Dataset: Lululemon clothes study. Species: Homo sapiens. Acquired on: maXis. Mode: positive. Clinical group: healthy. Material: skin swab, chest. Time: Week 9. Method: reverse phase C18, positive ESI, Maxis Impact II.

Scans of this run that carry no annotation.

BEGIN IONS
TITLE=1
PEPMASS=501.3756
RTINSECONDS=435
209.0681 6
222.2265 5
239.1438 8
260.1614 9
267.0027 6
285.0992 9
305.0920 5
313.2824 6
323.0542 6
339.2742 9
367.1827 6
385.2472 8
404.7344 5
433.1242 9
460.6921 7
485.3476 9
499.3889 14
501.3766 100
END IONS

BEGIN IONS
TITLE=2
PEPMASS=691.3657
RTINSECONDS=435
131.0477 3
137.0560 4
233.1944 4
243.1951 4
283.1154 4
307.2680 8
331.2378 3
403.2614 4
421.2701 3
458.3527 4
527.3837 3
571.3561 4
571.4147 29
572.4225 10
611.4708 3
646.2153 4
687.4485 3
691.3666 100
END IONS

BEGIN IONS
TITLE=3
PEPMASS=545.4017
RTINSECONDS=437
133.0802 2
143.1040 1
199.9811 2
214.1351 2
227.1254 1
251.1827 2
259.1769 2
269.1390 2
271.2274 1
337.1044 2
367.1836 2
371.2244 2
395.1968 1
446.2663 2
487.3295 1
497.1913 2
535.5184 1
545.4030 100
END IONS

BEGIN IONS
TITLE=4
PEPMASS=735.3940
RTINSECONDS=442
181.0856 6
214.1178 6
241.1566 5
269.1816 5
365.1945 6
379.1205 5
379.2838 90
380.2852 17
381.2933 10
507.3496 6
615.4412 20
616.4548 12
633.4623 9
634.4576 7
635.4738 5
732.4991 6
733.4713 9
735.3967 100
END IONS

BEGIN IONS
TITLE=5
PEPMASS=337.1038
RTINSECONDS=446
134.0906 17
187.1082 13
233.0855 14
250.8608 24
320.2584 12
335.1718 15
335.2520 12
337.1020 100
END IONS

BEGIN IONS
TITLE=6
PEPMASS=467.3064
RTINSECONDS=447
83.0853 20
89.0595 32
101.0586 17
133.0850 42
151.0905 25
188.0981 17
217.9194 16
271.2532 23
283.1745 16
289.1589 18
310.1884 22
333.1909 20
337.1064 16
351.2074 22
391.3496 16
429.2621 16
438.2498 17
467.3059 100
END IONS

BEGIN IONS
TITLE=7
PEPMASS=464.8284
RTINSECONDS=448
89.0607 81
125.1228 44
133.0840 100
177.1156 45
178.1148 37
199.0910 37
204.0282 39
219.1057 43
255.2544 52
265.1610 47
283.1793 41
322.9757 49
383.3133 45
393.2093 37
413.8439 40
438.0997 40
456.3150 63
457.8245 64
END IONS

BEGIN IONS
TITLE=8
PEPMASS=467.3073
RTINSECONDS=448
102.0700 28
133.0912 15
167.1396 15
211.2533 18
239.1425 26
254.1448 20
276.1618 24
299.0865 28
299.2966 20
329.2001 21
351.2005 29
449.8099 18
452.1317 20
456.3080 18
456.7932 20
464.2935 22
465.3239 20
467.3089 100
END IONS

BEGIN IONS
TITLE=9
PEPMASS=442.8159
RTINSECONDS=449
89.0584 43
99.1160 40
111.1166 43
151.0952 58
165.0530 47
177.1113 100
195.1186 50
215.1497 42
221.1411 50
232.0886 47
320.2396 48
329.6880 55
359.7751 53
361.3234 45
425.4616 47
434.3058 47
440.5200 42
441.2319 77
END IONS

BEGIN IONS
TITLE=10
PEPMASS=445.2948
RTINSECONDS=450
107.0858 68
113.1329 84
161.1318 62
188.1037 100
189.1594 59
217.0591 84
219.1678 62
256.2164 57
275.1442 68
301.2575 57
318.1376 100
329.2045 51
386.6876 86
403.7020 70
424.4445 59
428.1368 51
429.3657 51
443.3092 59
END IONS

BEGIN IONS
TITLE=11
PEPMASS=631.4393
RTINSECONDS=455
89.0642 6
124.0800 6
139.1011 6
161.1263 6
164.1000 5
177.1151 8
239.1559 6
257.1793 6
417.2613 5
468.9652 6
499.1676 6
555.9999 5
628.4067 16
628.5027 8
628.9119 12
629.4111 21
629.9163 7
631.4388 100
END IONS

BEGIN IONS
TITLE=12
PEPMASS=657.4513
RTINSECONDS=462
110.0846 13
117.0598 17
118.0898 13
147.1006 14
159.1161 11
340.1784 14
366.3107 13
427.2357 10
451.3337 13
484.3102 12
519.2566 11
525.2872 11
536.8055 13
541.3971 10
619.4222 10
627.3978 10
640.0864 10
657.4550 100
END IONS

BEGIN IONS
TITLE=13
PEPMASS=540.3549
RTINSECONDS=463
85.1051 7
89.0610 7
117.0944 5
133.0854 6
155.1789 5
177.1120 7
210.1107 4
269.2890 4
276.1591 8
300.2830 4
417.2542 9
417.7445 4
421.2433 4
429.2831 6
531.3621 4
537.8664 8
538.4044 5
540.3572 100
END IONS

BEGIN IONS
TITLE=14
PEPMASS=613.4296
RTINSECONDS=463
151.0343 19
167.0833 24
191.1779 14
195.0884 18
197.0991 18
231.1738 14
233.0062 18
237.0760 19
257.0681 18
258.2893 20
313.2828 18
420.3352 14
440.7300 18
500.2506 16
595.4748 14
610.4970 18
611.3172 20
613.4294 100
END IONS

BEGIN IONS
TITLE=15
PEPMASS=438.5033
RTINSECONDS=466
89.0552 7
127.1513 6
133.0847 7
137.0583 8
151.0953 6
166.0884 12
175.0872 6
177.1088 6
189.1646 6
217.1027 5
221.1354 5
242.2861 9
267.1625 8
300.2244 8
318.6808 8
350.2375 6
431.3149 7
438.5007 100
END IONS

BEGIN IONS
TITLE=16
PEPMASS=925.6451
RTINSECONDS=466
193.1238 7
230.9192 7
247.9305 7
257.9530 6
289.0740 7
320.9221 7
361.3409 8
565.9583 9
596.2177 7
678.9811 8
745.5947 7
789.8211 7
789.9825 23
792.0086 7
922.0039 63
923.0170 20
924.0099 19
925.6415 100
END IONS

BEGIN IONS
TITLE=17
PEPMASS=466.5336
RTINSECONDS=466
127.9971 6
141.1664 8
173.1517 8
211.1262 8
247.0050 7
247.1897 11
265.1187 8
284.1786 6
317.8246 6
334.1910 9
348.7371 8
438.7416 7
450.3976 13
457.8114 7
459.2784 9
464.3797 7
464.4999 8
466.5324 100
END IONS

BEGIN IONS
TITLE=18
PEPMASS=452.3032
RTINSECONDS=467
81.0316 15
89.0594 20
115.1198 26
117.0681 14
118.0981 15
175.1266 13
210.1118 13
254.7137 13
285.0321 18
289.2401 13
329.1824 17
406.3307 13
411.9176 15
415.2589 14
424.7025 13
441.2914 13
450.5161 13
452.3011 100
END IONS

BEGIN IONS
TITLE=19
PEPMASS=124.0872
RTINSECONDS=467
97.0609 16
124.0892 100
END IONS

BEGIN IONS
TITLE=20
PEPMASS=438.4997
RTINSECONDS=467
85.1069 5
87.0450 5
89.0594 10
97.1021 6
133.0871 10
142.1643 5
151.0880 5
178.0935 5
217.1145 5
221.1473 8
277.1824 5
361.3524 5
371.1776 6
372.1989 5
380.3225 5
421.3684 5
435.8849 5
438.5037 100
END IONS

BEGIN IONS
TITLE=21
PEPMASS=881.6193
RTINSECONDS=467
117.0918 4
175.1320 3
176.1006 4
299.9002 4
324.9722 4
505.2780 5
542.2808 3
573.2990 3
698.4576 3
774.6162 4
774.8379 4
877.6678 4
878.0381 3
878.2446 3
878.6642 5
878.7346 5
879.6512 3
881.6151 100
END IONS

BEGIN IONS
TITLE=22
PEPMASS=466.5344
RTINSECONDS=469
86.1167 9
97.0983 10
101.0647 9
136.0671 11
137.0982 6
159.1208 7
243.2825 5
291.0586 4
311.2207 7
364.9923 11
372.2147 5
372.7182 5
435.2038 7
445.2527 7
445.7234 5
460.7825 10
464.3718 7
466.5358 100
END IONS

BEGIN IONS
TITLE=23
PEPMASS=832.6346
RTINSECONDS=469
89.0595 21
117.0962 29
133.0640 26
133.0873 30
177.1104 23
179.1290 25
219.0882 21
289.9555 26
347.0179 21
359.2699 27
415.2837 23
545.3790 24
661.3699 22
815.5781 24
815.6236 33
815.8568 22
830.5755 23
832.6389 100
END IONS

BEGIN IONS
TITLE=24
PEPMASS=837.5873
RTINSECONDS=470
117.0919 14
177.1118 9
223.9521 9
236.1449 13
298.1719 14
369.2967 15
499.3159 10
651.4617 10
672.4323 13
717.5211 14
719.4774 11
723.5213 10
731.5464 10
736.5156 12
783.5611 9
807.9922 10
835.3405 9
837.5933 100
END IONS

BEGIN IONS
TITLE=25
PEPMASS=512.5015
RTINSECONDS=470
99.1182 30
237.2417 28
242.2327 18
252.2705 18
254.2521 38
255.2547 24
256.2675 24
272.2515 69
273.2646 22
282.2880 25
295.2766 18
343.1226 19
364.7300 25
428.3513 23
454.3928 21
467.3034 29
467.7986 22
512.5085 100
END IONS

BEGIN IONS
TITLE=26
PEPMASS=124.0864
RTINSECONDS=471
124.0360 16
124.0870 100
END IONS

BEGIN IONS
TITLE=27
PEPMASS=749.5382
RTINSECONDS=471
101.0947 6
175.0689 4
178.1176 5
184.0992 4
254.2279 8
278.1052 4
297.1753 5
343.8310 5
583.7868 4
629.4044 6
629.4614 8
630.4565 6
713.0013 4
745.5250 4
745.6174 8
746.5070 7
746.5989 4
749.5374 100
END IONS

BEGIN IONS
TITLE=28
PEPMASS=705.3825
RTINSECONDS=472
155.1070 6
157.1150 9
184.0736 11
327.1372 7
343.3327 7
432.2880 6
485.2737 7
498.3816 7
522.6190 6
574.3987 6
585.4335 10
586.4652 7
587.4448 8
632.4194 7
677.2794 6
701.5848 6
703.6044 10
705.3826 100
END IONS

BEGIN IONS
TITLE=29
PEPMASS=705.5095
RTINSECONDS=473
184.0761 5
214.9895 4
265.1060 5
307.1446 5
309.1162 4
358.7490 6
365.1405 6
373.1872 6
520.3177 6
541.3911 5
581.3929 5
585.4285 15
587.4373 5
625.4855 7
671.4302 5
687.9244 5
703.5494 5
705.5140 100
END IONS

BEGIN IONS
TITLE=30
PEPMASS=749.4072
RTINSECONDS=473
145.1288 11
269.8088 11
276.7385 12
309.1337 17
371.1702 14
419.2375 11
423.8291 13
523.5935 10
598.8810 10
629.4526 16
629.5629 10
649.4650 10
654.4584 11
661.4464 10
669.5134 11
690.9991 10
746.8464 12
749.4075 100
END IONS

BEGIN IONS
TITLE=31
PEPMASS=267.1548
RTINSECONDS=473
153.0577 21
191.1035 22
207.2094 21
209.8551 20
227.0471 14
240.1275 22
240.9026 16
267.1560 100
END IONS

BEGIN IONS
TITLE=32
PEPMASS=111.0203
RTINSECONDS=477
85.9800 69
100.0103 69
100.9566 85
101.0149 100
107.0137 95
END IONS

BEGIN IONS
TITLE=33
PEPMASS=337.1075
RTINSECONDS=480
176.0745 7
201.8667 5
202.9916 8
240.2080 6
301.1851 8
335.1901 4
337.1061 100
END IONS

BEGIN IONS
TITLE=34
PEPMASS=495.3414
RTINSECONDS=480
101.0968 25
115.1144 38
117.0791 21
179.0999 21
184.8920 24
200.1501 22
233.1098 18
269.3155 22
330.2390 29
368.3216 19
368.7995 23
369.1362 26
377.3309 22
388.2402 28
419.2421 20
428.7390 20
493.5656 23
495.3423 100
END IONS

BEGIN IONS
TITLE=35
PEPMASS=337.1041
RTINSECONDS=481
200.8602 9
249.1473 16
289.1383 9
293.2161 8
300.8458 10
302.8040 14
318.9297 9
335.1345 6
335.1767 10
335.2220 8
337.1065 100
END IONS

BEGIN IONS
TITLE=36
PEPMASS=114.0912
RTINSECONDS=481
114.0304 19
114.0925 100
END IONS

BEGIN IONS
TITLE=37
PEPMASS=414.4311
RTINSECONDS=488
80.9493 33
276.2484 13
278.2247 25
359.6964 14
366.4107 20
395.3072 13
396.3333 24
396.3769 14
396.4194 43
398.8350 26
414.4371 100
END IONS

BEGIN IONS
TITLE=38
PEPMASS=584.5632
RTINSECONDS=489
163.1449 28
173.1347 19
215.1352 22
225.2080 19
231.2127 25
280.3009 26
290.3043 18
299.2830 18
308.3005 22
317.2886 20
327.0142 22
328.3192 20
339.8135 22
502.5507 24
549.5762 18
566.5621 21
582.5594 22
584.5589 100
END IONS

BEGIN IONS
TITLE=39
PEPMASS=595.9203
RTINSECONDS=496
85.1013 35
89.0632 37
177.1108 85
207.9954 44
223.0229 38
317.2426 45
333.1818 36
375.2077 38
377.2217 44
419.2173 60
421.2456 37
472.3572 41
486.3134 41
502.3232 37
523.3060 44
584.9271 37
587.4138 42
595.9188 100
END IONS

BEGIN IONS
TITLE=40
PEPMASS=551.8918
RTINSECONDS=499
97.0981 60
115.1111 44
117.0960 100
173.1529 82
214.1549 45
231.1975 44
234.1750 58
265.1574 50
298.2915 55
337.1169 48
377.2060 66
482.9898 63
485.3342 44
499.3547 45
502.6800 56
528.9927 56
549.6149 50
551.8988 90
END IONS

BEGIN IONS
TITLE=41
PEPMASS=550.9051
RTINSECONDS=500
77.0629 19
81.0268 18
101.0964 24
115.1129 27
118.0936 18
173.1564 80
175.1304 18
214.1576 19
233.1788 19
243.1730 25
251.1880 30
298.3464 20
301.2185 19
371.2506 20
388.2819 18
445.3270 19
532.5158 18
548.6122 100
END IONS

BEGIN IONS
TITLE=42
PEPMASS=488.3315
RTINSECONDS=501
89.0650 35
91.0759 33
99.1160 33
117.0873 27
133.0875 34
166.0857 26
177.1140 24
234.0831 28
253.2916 25
276.1553 28
341.3393 24
377.2292 27
473.0150 23
477.3388 26
481.2626 24
483.2613 28
486.3438 35
488.3307 100
END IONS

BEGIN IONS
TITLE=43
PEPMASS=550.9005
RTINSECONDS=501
115.0780 23
115.1112 75
117.0900 49
133.0867 25
173.1320 22
173.1536 100
174.1588 25
233.2034 23
234.1715 24
250.2013 25
272.2082 29
298.3414 27
330.1837 25
429.2789 33
496.3510 26
528.9836 32
548.6143 49
550.9042 36
END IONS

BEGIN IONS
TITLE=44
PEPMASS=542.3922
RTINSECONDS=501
81.0299 22
115.1125 100
116.1154 32
117.0925 49
135.1017 48
173.1530 97
174.1586 36
175.1309 41
231.1926 73
233.1796 94
291.2184 33
337.0999 22
349.2763 21
423.3489 27
430.2879 32
485.3342 25
505.3805 28
540.5311 39
END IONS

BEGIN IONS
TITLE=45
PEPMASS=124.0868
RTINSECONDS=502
103.9500 8
124.0860 100
END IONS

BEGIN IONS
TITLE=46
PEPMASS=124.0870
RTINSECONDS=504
93.9570 14
124.0881 100
END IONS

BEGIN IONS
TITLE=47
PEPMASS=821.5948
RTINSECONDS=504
115.1157 6
117.1006 8
173.1535 7
174.1349 9
189.1239 8
207.9930 8
407.2914 8
477.3096 10
490.4337 7
610.6255 7
632.8658 8
674.4377 9
714.5397 7
726.7660 8
803.8146 8
804.8199 11
818.6641 12
821.5963 100
END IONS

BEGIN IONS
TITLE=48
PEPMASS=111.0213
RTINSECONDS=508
91.0096 94
100.0144 100
END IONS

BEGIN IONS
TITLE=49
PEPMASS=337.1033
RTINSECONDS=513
100.0820 18
140.1084 16
181.1603 16
313.3497 8
335.0438 12
335.1860 13
337.1045 100
END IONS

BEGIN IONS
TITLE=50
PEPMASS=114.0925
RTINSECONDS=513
114.0907 100
END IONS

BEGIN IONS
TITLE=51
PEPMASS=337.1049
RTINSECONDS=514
193.2014 25
208.9185 16
218.8729 15
276.1523 16
277.2953 16
295.9748 4
303.2827 15
304.3170 16
325.9207 10
333.0927 11
337.1059 100
END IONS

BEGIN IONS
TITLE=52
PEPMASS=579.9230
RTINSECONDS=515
81.0306 62
115.1091 72
117.0896 85
133.0869 67
173.1578 79
175.1294 62
231.1935 64
232.2012 82
249.1569 59
249.2093 74
328.3132 92
331.2090 82
371.2468 51
467.5482 54
469.3369 54
564.5782 62
575.0381 69
577.4774 100
END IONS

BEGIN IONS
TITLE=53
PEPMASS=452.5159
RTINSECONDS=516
164.0340 11
214.7967 13
270.0770 9
284.2962 7
357.1852 10
373.2485 9
404.7386 8
452.5173 100
END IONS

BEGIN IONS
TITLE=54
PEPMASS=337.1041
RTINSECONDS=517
151.0954 12
179.0969 10
201.0976 10
335.1422 11
335.2075 13
337.1058 100
END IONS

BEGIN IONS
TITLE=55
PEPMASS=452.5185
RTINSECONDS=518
85.0921 25
96.9216 18
181.0931 14
245.2242 26
258.1513 18
285.7788 27
293.0491 22
323.1759 12
354.8103 19
368.1832 14
399.0056 17
450.4525 12
452.5175 100
END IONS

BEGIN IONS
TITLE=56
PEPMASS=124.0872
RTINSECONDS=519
122.6932 5
123.0933 11
123.4510 4
124.0602 10
124.0872 100
124.2621 5
124.3665 3
END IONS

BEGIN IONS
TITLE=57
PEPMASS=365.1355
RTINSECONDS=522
197.1119 20
307.1429 17
347.2124 18
365.1387 100
END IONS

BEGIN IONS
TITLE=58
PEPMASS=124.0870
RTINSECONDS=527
83.0563 9
124.0878 100
END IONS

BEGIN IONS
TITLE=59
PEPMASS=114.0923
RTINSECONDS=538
105.2066 30
114.0914 100
END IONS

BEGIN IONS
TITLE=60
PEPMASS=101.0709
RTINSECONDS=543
100.1121 11
100.5110 18
101.0715 100
END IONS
